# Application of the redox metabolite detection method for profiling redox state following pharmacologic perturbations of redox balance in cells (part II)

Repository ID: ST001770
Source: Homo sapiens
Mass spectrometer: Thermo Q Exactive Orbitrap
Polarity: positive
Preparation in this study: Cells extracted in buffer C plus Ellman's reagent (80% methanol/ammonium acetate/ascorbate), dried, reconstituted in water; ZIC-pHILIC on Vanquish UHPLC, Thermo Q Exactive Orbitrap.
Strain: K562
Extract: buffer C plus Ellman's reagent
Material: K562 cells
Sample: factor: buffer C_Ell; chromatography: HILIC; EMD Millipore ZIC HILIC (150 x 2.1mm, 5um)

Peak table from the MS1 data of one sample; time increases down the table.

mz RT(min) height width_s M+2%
652.934 6.05 1.0e5 28 -
150.108 6.05 8.9e4 9 -
456.916 6.05 8.5e4 19 -
150.047 6.05 7.8e4 9 -
160.075 6.05 5.9e4 15 -
79.021 6.09 8.7e5 9 -
159.091 6.09 8.5e5 19 -
160.108 6.09 6.2e5 13 -
144.081 6.09 6.0e5 17 -
118.065 6.09 5.3e5 17 -
151.058 6.09 4.7e5 15 -
156.076 6.09 4.5e5 28 -
132.081 6.09 4.2e5 19 -
171.028 6.09 3.1e5 13 -
337.161 6.09 3.0e5 11 -
87.026 6.09 3.0e5 17 -
287.118 6.09 2.9e5 9 -
206.094 6.09 2.8e5 17 -
431.383 6.09 1.8e5 30 -
428.275 6.09 1.7e5 26 -
178.130 6.09 1.6e5 13 -
109.063 6.09 1.6e5 15 -
158.068 6.09 1.4e5 19 -
198.104 6.09 1.3e5 22 -
189.067 6.09 1.3e5 19 -
464.372 6.09 1.1e5 26 -
532.383 6.09 1.0e5 30 -
399.249 6.09 1.0e5 67 -
373.143 6.09 1.0e5 15 -
667.012 6.09 1.0e5 17 -
620.434 6.09 1.0e5 13 -
415.008 6.09 9.9e4 28 -
285.199 6.09 9.9e4 24 -
733.554 6.09 9.5e4 13 -
172.152 6.09 9.0e4 22 -
674.010 6.09 8.2e4 11 -
177.113 6.09 8.0e4 22 -
532.438 6.09 8.0e4 9 -
244.128 6.09 7.4e4 15 -
163.075 6.09 7.3e4 28 -
561.302 6.09 6.8e4 13 -
747.606 6.09 6.0e4 9 -
138.048 6.12 1.1e6 17 -
249.060 6.12 5.6e5 19 -
150.052 6.12 4.5e5 13 -
299.118 6.12 2.7e5 15 -
150.066 6.12 2.5e5 24 -
151.055 6.12 2.4e5 19 -
205.107 6.12 2.3e5 6 -
645.032 6.12 2.3e5 17 -
130.065 6.12 2.0e5 15 -
431.168 6.12 1.8e5 15 -
215.130 6.12 1.7e5 17 -
143.073 6.12 1.4e5 17 -
420.223 6.12 1.3e5 13 -
117.057 6.12 1.3e5 17 -
388.189 6.12 1.2e5 17 -
105.037 6.12 1.2e5 19 -
234.982 6.12 1.1e5 24 -
115.021 6.12 9.8e4 15 -
134.031 6.12 9.7e4 9 -
162.112 6.12 8.9e4 13 -
142.065 6.12 8.1e4 15 -
115.054 6.12 7.5e4 17 -
560.469 6.12 7.4e4 22 -
215.138 6.12 6.9e4 9 -
155.106 6.12 5.3e4 9 -
782.564 6.12 5.2e4 9 -
243.052 6.16 1.1e6 22 7
168.076 6.16 6.3e5 24 -
709.195 6.16 4.2e5 22 -
205.086 6.16 2.7e5 30 -
170.060 6.16 2.3e5 19 -
238.115 6.16 1.9e5 17 -
383.399 6.16 8.2e4 13 -
688.217 6.20 7.1e5 19 -
150.053 6.20 2.9e5 7 -
162.997 6.20 1.8e5 26 -
185.064 6.20 1.5e5 13 -
174.998 6.20 1.4e5 22 -
203.139 6.20 1.2e5 15 -
509.217 6.20 1.1e5 19 -
225.084 6.20 8.3e4 9 -
91.054 6.20 6.4e4 15 -
200.184 6.20 5.5e4 11 -
138.055 6.23 6.9e5 19 -
601.334 6.23 3.2e5 19 -
178.086 6.23 3.1e5 15 -
448.362 6.23 1.4e5 30 -
440.266 6.23 7.7e4 28 -
150.112 6.23 7.3e4 35 -
193.053 6.23 6.3e4 9 -
98.984 6.23 6.2e4 13 -
344.227 6.23 6.0e4 11 -
97.991 6.23 5.8e4 9 -
131.053 6.27 4.8e5 11 -
150.077 6.27 4.7e5 19 -
413.141 6.27 4.5e5 17 -
227.102 6.27 1.7e5 26 -
677.241 6.27 1.2e5 26 -
159.065 6.27 1.2e5 26 -
165.051 6.27 1.1e5 22 -
385.255 6.27 1.0e5 26 -
282.103 6.27 8.1e4 9 -
226.025 6.27 6.4e4 22 -
257.053 6.30 5.9e5 11 -
184.060 6.30 4.2e5 13 -
264.154 6.30 3.7e5 9 -
174.014 6.30 3.3e5 15 -
202.071 6.30 2.9e5 15 -
201.087 6.30 2.4e5 15 -
198.087 6.30 2.0e5 17 -
199.063 6.30 1.5e5 15 -
270.217 6.30 1.3e5 26 -
182.190 6.30 1.2e5 19 -
325.037 6.30 1.2e5 9 -
283.116 6.30 1.1e5 15 -
140.002 6.30 8.5e4 11 -
360.362 6.30 6.5e4 9 -
153.091 6.30 5.7e4 11 -
423.187 6.34 5.5e5 11 -
170.117 6.34 4.1e5 13 -
181.053 6.34 1.7e5 11 -
303.056 6.34 1.6e5 9 -
186.087 6.34 1.3e5 17 -
102.055 6.38 8.2e5 15 -
262.128 6.38 8.2e5 9 -
371.192 6.38 6.9e5 11 -
397.013 6.38 6.6e5 9 -
255.108 6.38 6.5e5 11 -
171.076 6.38 4.5e5 11 -
253.129 6.38 4.4e5 11 -
204.043 6.38 3.9e5 19 -
245.149 6.38 3.7e5 13 -
392.057 6.38 3.6e5 9 -
203.102 6.38 3.0e5 28 -
375.030 6.38 2.7e5 9 -
196.097 6.38 2.7e5 6 -
346.110 6.38 2.6e5 9 -
131.047 6.38 2.5e5 9 -
261.120 6.38 2.4e5 13 -
230.113 6.38 2.2e5 13 -
235.080 6.38 1.7e5 11 -
341.181 6.38 1.5e5 13 -
691.057 6.38 1.3e5 9 -
132.065 6.38 8.5e4 9 -
316.188 6.38 8.5e4 9 -
214.126 6.38 8.4e4 22 -
154.086 6.38 7.4e4 30 -
209.023 6.38 7.4e4 9 -
243.097 6.38 7.1e4 9 -
173.092 6.38 6.9e4 15 -
213.087 6.38 5.8e4 9 -
348.994 6.41 1.1e6 9 -
776.965 6.41 8.5e5 9 22
600.074 6.41 6.7e5 9 -
244.079 6.41 6.6e5 15 -
244.092 6.41 6.2e5 15 -
120.065 6.41 6.1e5 13 -
112.050 6.41 5.6e5 15 -
130.045 6.41 4.5e5 11 -
168.011 6.41 4.2e5 11 -
413.007 6.41 4.1e5 6 -
172.060 6.41 4.1e5 11 -
251.069 6.41 2.6e5 6 -
217.118 6.41 2.5e5 13 -
144.065 6.41 2.4e5 13 -
237.086 6.41 2.4e5 11 -
174.076 6.41 2.3e5 11 -
559.997 6.41 2.3e5 6 -
146.081 6.41 2.0e5 11 -
130.043 6.41 2.0e5 9 -
806.940 6.41 1.9e5 13 -
268.090 6.41 1.9e5 9 -
201.123 6.41 1.6e5 11 -
161.092 6.41 1.6e5 9 -
90.055 6.41 1.5e5 17 -
271.037 6.41 1.5e5 13 -
266.074 6.41 1.5e5 19 -
187.071 6.41 1.4e5 15 -
319.135 6.41 1.4e5 9 -
327.165 6.41 1.4e5 11 -
306.118 6.41 1.3e5 6 -
285.082 6.41 1.2e5 11 -
128.070 6.41 1.2e5 30 -
175.107 6.41 1.1e5 9 -
798.947 6.41 1.1e5 9 -
126.055 6.41 1.1e5 46 -
147.076 6.41 1.0e5 11 -
195.101 6.41 9.7e4 67 -
677.742 6.41 9.5e4 19 -
257.149 6.41 9.1e4 9 -
156.065 6.41 9.1e4 22 -
289.048 6.41 8.6e4 15 -
172.152 6.41 8.3e4 50 -
167.081 6.41 7.4e4 15 -
236.072 6.41 7.0e4 9 -
87.044 6.41 6.1e4 9 -
190.107 6.45 9.5e5 19 -
119.016 6.45 8.2e5 11 -
176.037 6.45 4.5e5 11 -
159.076 6.45 4.2e5 13 -
410.968 6.45 3.6e5 17 -
391.026 6.45 2.9e5 9 -
143.081 6.45 2.6e5 11 -
186.076 6.45 2.4e5 22 -
240.142 6.45 1.5e5 74 -
337.030 6.45 1.2e5 39 -
160.042 6.45 1.0e5 69 -
229.154 6.45 9.8e4 72 -
225.098 6.45 8.1e4 13 -
445.977 6.45 7.1e4 17 -
664.461 6.45 6.5e4 20 -
266.088 6.45 6.4e4 13 -
106.050 6.48 4.5e5 11 -
222.097 6.48 2.5e5 46 -
136.043 6.48 1.3e5 11 -
224.112 6.48 1.2e5 20 -
256.175 6.48 5.8e4 11 -
170.081 6.52 1.3e5 15 -
258.108 6.52 1.2e5 11 -
808.553 6.52 8.6e4 37 -
166.107 6.52 8.5e4 30 -
185.165 6.52 6.6e4 35 -
170.042 6.52 6.2e4 9 -
114.055 6.52 5.4e4 17 -
227.063 6.56 7.3e5 17 -
192.024 6.56 2.4e5 9 -
121.039 6.56 1.7e5 15 -
250.139 6.56 1.6e5 13 -
151.096 6.56 1.4e5 43 -
188.091 6.56 9.4e4 15 -
243.037 6.56 8.6e4 11 -
116.107 6.56 6.7e4 24 -
232.117 6.56 6.3e4 15 -
372.065 6.56 6.3e4 24 -
436.341 6.56 5.7e4 20 -
193.143 6.56 5.1e4 17 -
333.333 6.56 5.1e4 9 -
339.263 6.59 6.6e5 39 -
284.196 6.59 6.0e5 41 -
188.055 6.59 5.4e5 13 -
383.399 6.59 1.5e5 24 -
284.160 6.59 1.1e5 33 -
464.372 6.59 1.0e5 33 -
346.054 6.59 8.4e4 13 -
361.015 6.59 7.8e4 13 -
374.062 6.59 7.7e4 22 -
560.469 6.59 7.3e4 22 -
160.060 6.59 7.3e4 17 -
242.158 6.59 5.7e4 22 -
249.045 6.59 5.5e4 9 -
460.269 6.59 4.9e4 15 -
203.139 6.63 7.6e5 15 -
243.060 6.63 6.7e5 15 -
205.104 6.63 5.3e5 15 -
90.091 6.63 2.9e5 17 -
145.072 6.63 2.7e5 15 -
431.383 6.63 1.6e5 41 -
133.072 6.63 1.4e5 17 -
228.083 6.63 1.3e5 15 -
74.024 6.63 1.2e5 17 -
237.107 6.63 1.1e5 20 -
448.362 6.63 1.1e5 41 -
434.334 6.63 6.6e4 15 -
184.072 6.63 6.2e4 24 -
170.970 6.63 6.2e4 9 -
215.223 6.63 5.0e4 17 -
195.995 6.63 4.9e4 11 -
142.122 6.63 4.8e4 13 -
191.102 6.67 1.1e6 15 -
267.058 6.67 8.1e5 20 -
213.084 6.67 1.8e5 15 -
162.112 6.67 1.4e5 17 -
217.068 6.67 1.3e5 22 -
111.055 6.67 9.1e4 39 -
190.012 6.67 6.9e4 17 -
217.154 6.67 6.6e4 13 -
160.097 6.67 6.4e4 30 -
212.105 6.67 5.3e4 20 -
261.144 6.70 7.4e5 30 -
160.017 6.70 7.0e5 15 -
295.128 6.70 1.9e5 15 -
245.076 6.70 1.7e5 20 -
214.118 6.70 9.3e4 15 -
198.123 6.70 9.2e4 26 -
190.071 6.70 9.1e4 11 -
118.122 6.70 8.8e4 17 -
128.953 6.70 7.7e4 13 -
165.066 6.74 5.1e5 13 -
428.275 6.74 1.4e5 43 -
173.042 6.74 4.7e4 9 -
280.149 6.77 1.8e5 17 -
230.121 6.77 1.8e5 28 -
149.117 6.77 5.9e4 20 -
158.117 6.77 5.7e4 13 -
250.188 6.77 5.0e4 17 -
204.030 6.81 5.0e5 13 -
194.067 6.81 1.4e5 13 -
208.169 6.81 1.4e5 46 -
532.384 6.81 1.0e5 30 -
123.040 6.81 1.0e5 26 -
526.431 6.81 8.5e4 13 -
111.092 6.81 8.0e4 20 -
212.105 6.81 7.9e4 9 -
357.176 6.81 7.7e4 13 -
132.065 6.81 7.4e4 35 -
159.149 6.81 7.4e4 39 -
89.060 6.81 7.3e4 15 -
220.133 6.81 7.0e4 22 -
219.195 6.81 6.7e4 26 -
203.052 6.81 6.5e4 13 -
102.091 6.81 5.2e4 9 -
344.227 6.81 5.1e4 22 -
187.107 6.85 7.7e5 20 -
118.081 6.85 3.8e5 11 -
440.942 6.85 1.8e5 37 -
144.102 6.85 1.6e5 15 -
194.102 6.85 1.6e5 26 -
199.169 6.85 1.3e5 43 -
170.086 6.85 1.3e5 13 -
216.049 6.85 1.2e5 11 -
226.012 6.85 1.0e5 13 -
746.603 6.85 1.0e5 17 -
787.602 6.85 1.0e5 15 -
103.050 6.85 9.2e4 9 -
455.419 6.85 8.4e4 11 -
283.116 6.85 8.4e4 9 -
358.233 6.85 8.2e4 35 -
169.133 6.85 7.7e4 35 -
415.210 6.85 7.7e4 33 -
243.964 6.85 7.4e4 20 -
123.096 6.85 7.3e4 11 -
220.004 6.85 7.2e4 11 -
546.399 6.85 6.9e4 11 -
238.180 6.85 5.9e4 28 -
223.063 6.85 5.0e4 13 -
216.030 6.88 9.1e5 17 -
273.048 6.88 6.8e5 13 -
77.091 6.88 5.1e5 11 -
356.217 6.88 5.1e5 15 -
352.170 6.88 4.5e5 11 -
162.050 6.88 3.8e5 15 -
115.123 6.88 3.0e5 87 -
411.284 6.88 2.8e5 15 -
119.083 6.88 2.6e5 15 -
235.092 6.88 2.0e5 13 -
288.202 6.88 1.8e5 20 -
170.085 6.88 1.4e5 17 -
145.170 6.88 1.4e5 69 -
172.096 6.88 1.3e5 22 -
314.138 6.88 1.2e5 11 -
238.011 6.88 1.2e5 24 -
324.039 6.88 1.2e5 13 -
789.616 6.88 1.1e5 13 -
330.008 6.88 1.0e5 43 -
163.075 6.88 9.8e4 41 -
205.086 6.88 9.6e4 22 -
125.036 6.88 9.5e4 39 -
488.357 6.88 8.4e4 41 -
438.378 6.88 7.1e4 20 -
220.117 6.88 6.9e4 24 -
447.346 6.88 6.6e4 30 -
100.076 6.88 6.5e4 39 -
156.987 6.88 6.5e4 20 -
129.066 6.88 6.4e4 17 -
500.295 6.88 6.3e4 9 -
211.169 6.88 6.1e4 35 -
244.129 6.88 5.7e4 13 -
327.165 6.88 5.6e4 9 -
236.072 6.88 5.3e4 26 -
215.094 6.88 5.1e4 11 -
170.083 6.88 5.0e4 13 -
118.082 6.92 4.6e5 13 -
118.090 6.92 4.1e5 13 -
146.027 6.92 3.6e5 22 -
176.037 6.92 3.3e5 26 -
158.027 6.92 2.5e5 22 -
193.094 6.92 1.7e5 35 -
309.128 6.92 1.7e5 15 -
217.081 6.92 1.7e5 17 -
278.123 6.92 1.6e5 13 -
339.344 6.92 1.5e5 67 -
118.120 6.92 1.5e5 11 -
266.076 6.92 1.4e5 15 -
374.213 6.92 1.3e5 11 -
155.081 6.92 1.3e5 13 -
119.085 6.92 1.3e5 24 -
118.052 6.92 1.3e5 15 -
238.086 6.92 1.1e5 15 -
301.110 6.92 1.1e5 9 -
214.099 6.92 1.0e5 24 -
83.060 6.92 1.0e5 41 -
762.590 6.92 1.0e5 11 -
222.108 6.92 9.3e4 13 -
203.183 6.92 9.3e4 63 -
172.133 6.92 9.2e4 15 -
198.128 6.92 9.1e4 56 -
664.460 6.92 8.9e4 11 -
145.097 6.92 8.0e4 9 -
